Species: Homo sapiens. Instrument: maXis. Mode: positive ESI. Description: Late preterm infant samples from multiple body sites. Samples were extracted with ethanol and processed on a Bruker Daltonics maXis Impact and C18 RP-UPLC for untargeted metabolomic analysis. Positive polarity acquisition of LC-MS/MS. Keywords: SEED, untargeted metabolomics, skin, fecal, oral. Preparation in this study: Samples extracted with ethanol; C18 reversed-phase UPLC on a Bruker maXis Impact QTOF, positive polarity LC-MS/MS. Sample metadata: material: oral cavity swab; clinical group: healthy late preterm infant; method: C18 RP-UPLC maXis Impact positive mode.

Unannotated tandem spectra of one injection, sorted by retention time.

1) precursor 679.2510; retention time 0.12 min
337.105,46;
338.107,9;
365.137,100;
366.139,20

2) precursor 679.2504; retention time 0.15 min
337.105,51;
338.108,10;
365.137,100;
366.141,21;
367.143,4

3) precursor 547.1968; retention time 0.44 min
233.079,17;
337.105,100;
338.107,21

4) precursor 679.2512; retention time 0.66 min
337.105,51;
338.109,9;
365.136,100;
366.139,21

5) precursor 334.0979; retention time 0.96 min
105.034,29;
149.060,100;
150.063,12;
215.024,3

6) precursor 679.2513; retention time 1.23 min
337.105,54;
338.109,12;
365.136,100;
366.139,19

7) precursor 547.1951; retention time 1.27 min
233.079,13;
337.105,100;
338.107,20;
339.110,5

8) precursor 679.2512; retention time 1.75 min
337.105,50;
338.108,9;
365.071,3;
365.136,100;
366.140,23;
367.145,3

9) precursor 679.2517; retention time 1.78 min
337.106,54;
338.110,11;
365.137,100;
366.140,22

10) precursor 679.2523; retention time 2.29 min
337.104,47;
338.110,10;
365.136,100;
366.140,23

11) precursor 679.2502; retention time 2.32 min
337.105,58;
338.109,11;
365.136,100;
366.141,22

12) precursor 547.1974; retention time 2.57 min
233.078,15;
337.105,100;
338.109,21

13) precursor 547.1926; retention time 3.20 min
233.077,16;
337.105,100;
338.109,18;
339.109,3

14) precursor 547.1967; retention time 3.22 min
233.079,15;
337.105,100;
338.108,17

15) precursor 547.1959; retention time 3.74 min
233.078,11;
337.106,100;
338.109,22

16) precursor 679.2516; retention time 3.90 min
337.105,53;
338.108,11;
365.136,100;
366.139,23

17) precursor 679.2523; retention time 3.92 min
337.105,49;
338.109,11;
365.137,100;
366.140,19;
367.143,3

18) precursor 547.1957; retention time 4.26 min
233.078,17;
337.105,100;
338.107,14

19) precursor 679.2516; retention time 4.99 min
337.105,53;
338.109,10;
365.136,100;
366.140,25;
367.145,3

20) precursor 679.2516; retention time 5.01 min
337.105,53;
338.108,10;
365.136,100;
366.140,22

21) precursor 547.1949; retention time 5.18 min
105.033,3;
149.059,3;
233.077,14;
337.105,100;
338.108,26;
399.072,3;
407.060,3

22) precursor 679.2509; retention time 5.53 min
337.105,48;
338.110,9;
365.136,100;
366.140,22

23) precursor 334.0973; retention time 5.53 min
105.034,29;
149.060,100;
150.063,8;
179.001,3;
197.009,3;
215.025,6

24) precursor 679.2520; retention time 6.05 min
337.106,52;
338.110,10;
365.136,100;
366.141,22;
367.142,3

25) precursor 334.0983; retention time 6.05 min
105.033,44;
149.060,100;
150.064,16;
179.000,5;
197.013,7;
215.021,8

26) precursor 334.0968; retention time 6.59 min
105.033,44;
149.060,100;
150.063,9;
160.992,4;
179.000,5;
197.013,11;
215.022,10

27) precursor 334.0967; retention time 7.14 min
105.034,30;
149.060,100;
150.063,6;
178.999,8;
197.012,9;
215.023,21

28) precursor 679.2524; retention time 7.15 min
337.105,48;
338.108,10;
365.137,100;
366.141,21

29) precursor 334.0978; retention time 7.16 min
105.034,35;
149.060,100;
150.063,13;
179.001,6;
197.012,9;
215.025,15;
267.055,3;
285.065,4

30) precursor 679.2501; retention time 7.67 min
337.105,48;
338.107,9;
365.137,100;
366.140,20;
367.140,4

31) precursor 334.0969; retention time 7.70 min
105.033,29;
149.060,100;
150.063,6;
197.012,10;
215.022,5;
285.063,3

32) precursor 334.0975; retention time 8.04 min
105.033,32;
149.027,3;
149.061,100;
150.063,10;
178.999,3;
197.013,6;
215.022,13;
285.064,5

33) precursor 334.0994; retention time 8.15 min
105.033,29;
106.039,4;
149.060,100;
150.063,10;
197.017,4;
215.023,8

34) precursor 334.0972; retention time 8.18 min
105.033,33;
149.060,100;
150.061,11;
215.021,9

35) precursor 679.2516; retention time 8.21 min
337.106,48;
338.109,10;
365.137,100;
366.139,23

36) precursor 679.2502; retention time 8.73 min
337.105,48;
338.107,9;
365.137,100;
366.140,22

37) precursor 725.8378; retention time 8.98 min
117.092,8;
186.122,5;
337.102,6;
409.282,6;
438.289,14;
447.298,5;
467.313,7;
505.337,8;
525.857,5;
554.373,8;
563.383,9;
603.403,5;
679.453,7;
725.835,100

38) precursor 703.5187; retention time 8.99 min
87.043,5;
108.084,6;
115.075,4;
117.092,11;
175.134,6;
184.073,45;
337.104,9;
338.109,4;
339.286,3;
365.137,100;
366.137,11

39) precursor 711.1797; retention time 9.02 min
81.031,10;
108.086,25;
115.076,15;
117.092,22;
157.118,9;
175.132,13;
233.172,15;
291.219,11;
337.105,35;
365.136,100;
366.141,66;
367.142,13;
389.255,9;
505.328,9

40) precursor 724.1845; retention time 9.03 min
117.090,100;
337.107,84;
371.242,43;
380.251,51;
380.762,33;
389.259,53;
409.267,61;
438.290,72;
438.789,40;
447.298,56;
496.330,32;
505.329,40;
679.460,37

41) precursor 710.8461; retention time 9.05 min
87.044,7;
99.081,5;
108.087,11;
115.075,9;
117.092,8;
137.107,6;
166.129,7;
175.135,8;
195.148,4;
233.174,6;
337.103,15;
365.137,100;
366.142,35;
367.143,7

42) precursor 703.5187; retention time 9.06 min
87.043,5;
99.081,4;
101.095,5;
108.088,5;
115.078,4;
117.091,16;
157.124,4;
175.134,14;
184.073,42;
185.076,4;
233.174,7;
337.101,9;
365.136,100;
366.142,19

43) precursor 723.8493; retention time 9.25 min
117.092,74;
175.135,36;
337.105,100;
380.246,44;
389.249,48;
409.270,37;
409.773,37;
438.287,42;
447.293,37;
496.333,44;
505.337,31;
563.380,36;
621.418,40;
679.455,41

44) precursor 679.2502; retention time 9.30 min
337.105,48;
338.109,10;
365.137,100;
366.139,24;
367.144,4

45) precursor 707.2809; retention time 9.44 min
99.080,5;
108.087,12;
115.076,8;
117.092,22;
137.105,6;
157.122,5;
175.134,12;
184.074,6;
233.177,6;
337.106,14;
365.135,100;
366.140,26;
367.148,8;
447.293,6

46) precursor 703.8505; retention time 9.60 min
87.045,4;
99.081,5;
117.091,16;
121.100,4;
157.119,4;
175.133,17;
184.073,14;
233.175,6;
337.105,11;
339.290,14;
340.303,4;
365.136,100;
366.136,13;
416.276,4

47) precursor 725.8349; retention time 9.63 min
117.090,9;
157.105,8;
175.134,8;
313.200,8;
337.102,9;
409.272,6;
438.288,11;
447.289,7;
467.311,8;
496.331,8;
496.828,7;
505.333,6;
525.351,7;
725.832,100

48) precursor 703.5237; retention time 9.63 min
87.044,7;
99.080,3;
108.084,5;
115.078,6;
117.091,16;
157.121,3;
175.135,9;
184.074,9;
233.176,6;
337.104,10;
339.290,17;
340.295,7;
365.138,100;
366.143,15

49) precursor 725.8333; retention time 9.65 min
117.091,12;
175.134,10;
337.106,8;
380.250,5;
389.246,7;
438.279,3;
447.285,4;
467.319,5;
495.823,3;
496.845,5;
505.334,4;
583.401,4;
680.473,4;
725.831,100

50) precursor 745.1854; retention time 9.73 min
117.092,10;
184.075,19;
233.176,7;
291.219,6;
337.107,11;
447.291,7;
525.350,8;
525.855,9;
554.372,6;
603.535,8;
604.545,7;
612.927,7;
737.508,10;
745.181,100

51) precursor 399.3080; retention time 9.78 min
115.964,7;
116.974,4;
117.961,10;
399.308,100

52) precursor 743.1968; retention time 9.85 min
117.091,91;
175.133,67;
184.071,63;
186.124,43;
233.175,43;
337.104,100;
409.263,69;
467.304,66;
496.331,81;
496.823,43;
525.854,49;
621.416,44;
737.509,58;
738.504,45

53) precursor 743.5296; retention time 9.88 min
117.091,50;
337.106,90;
380.249,69;
389.246,92;
409.268,70;
438.293,67;
447.293,100;
467.300,62;
496.332,84;
496.829,51;
505.340,65;
525.354,68;
679.462,62;
737.510,78

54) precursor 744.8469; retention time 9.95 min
175.136,5;
380.246,7;
389.258,8;
409.266,7;
438.292,10;
447.290,7;
467.307,12;
505.334,5;
525.348,6;
554.370,7;
621.427,6;
679.460,6;
737.506,6;
744.846,100

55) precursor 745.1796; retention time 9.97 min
117.091,7;
175.134,5;
389.253,5;
409.269,9;
438.286,6;
447.294,7;
467.311,6;
467.812,5;
496.330,6;
496.839,4;
621.419,5;
679.459,7;
737.503,6;
745.182,100

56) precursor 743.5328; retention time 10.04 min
117.092,71;
175.134,59;
233.175,46;
409.270,69;
438.289,64;
447.297,82;
467.311,47;
467.812,68;
496.329,100;
496.829,50;
525.354,57;
554.375,63;
679.462,50;
737.512,48

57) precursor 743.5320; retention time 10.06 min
175.134,52;
371.239,51;
380.248,70;
389.253,50;
409.267,83;
438.291,100;
447.292,51;
467.308,66;
496.328,70;
496.834,54;
505.333,72;
525.351,55;
554.374,60;
737.504,69

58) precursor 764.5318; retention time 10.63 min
115.076,9;
117.090,13;
157.123,8;
186.126,10;
203.094,9;
232.115,8;
438.288,11;
447.292,14;
467.309,17;
467.809,9;
496.329,10;
621.424,10;
679.465,9;
764.532,100

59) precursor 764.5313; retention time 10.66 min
117.090,12;
175.135,11;
380.249,13;
409.274,8;
438.288,10;
447.297,9;
467.310,18;
467.817,8;
496.333,16;
554.881,8;
621.417,8;
679.469,9;
737.503,8;
764.529,100

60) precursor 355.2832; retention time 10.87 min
105.035,9;
355.283,100

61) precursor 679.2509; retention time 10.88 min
337.105,43;
338.107,10;
365.137,100;
366.140,18;
367.144,3

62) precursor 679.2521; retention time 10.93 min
337.105,40;
338.108,10;
365.136,100;
366.138,21

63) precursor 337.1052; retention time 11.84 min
335.183,15;
337.105,100
